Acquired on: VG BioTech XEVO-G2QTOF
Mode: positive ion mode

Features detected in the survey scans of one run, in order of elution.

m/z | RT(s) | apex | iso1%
1415.368 | 148 | 2.0e2 | -
396.129 | 149 | 4.4e2 | -
762.105 | 149 | 4.2e2 | -
353.084 | 149 | 3.6e2 | -
382.061 | 149 | 2.8e2 | -
129.054 | 149 | 2.7e2 | -
139.037 | 149 | 2.6e2 | -
157.050 | 149 | 2.5e2 | -
111.044 | 149 | 2.3e2 | -
151.037 | 149 | 2.0e2 | -
393.064 | 149 | 1.9e2 | -
531.111 | 149 | 1.9e2 | -
371.100 | 149 | 1.8e2 | -
763.132 | 149 | 1.8e2 | -
175.061 | 149 | 1.7e2 | -
690.154 | 149 | 1.6e2 | -
735.160 | 149 | 1.5e2 | 99
1399.353 | 149 | 1.4e2 | -
724.208 | 149 | 1.3e2 | -
705.185 | 150 | 3.9e2 | -
193.072 | 150 | 3.3e2 | -
693.204 | 150 | 2.8e2 | -
789.204 | 150 | 2.4e2 | -
789.230 | 150 | 2.3e2 | -
154.991 | 150 | 1.6e2 | -
689.183 | 152 | 3.6e2 | -
710.218 | 152 | 3.2e2 | -
339.153 | 152 | 2.8e2 | -
690.184 | 152 | 2.7e2 | -
113.963 | 152 | 2.6e2 | -
111.019 | 152 | 2.5e2 | -
281.102 | 152 | 2.4e2 | -
320.171 | 152 | 1.9e2 | -
708.206 | 152 | 1.8e2 | -
130.004 | 152 | 1.5e2 | -
240.159 | 153 | 4.0e2 | -
169.082 | 153 | 1.4e2 | -
387.196 | 153 | 2.3e2 | -
141.956 | 153 | 1.6e2 | -
169.978 | 153 | 2.2e2 | -
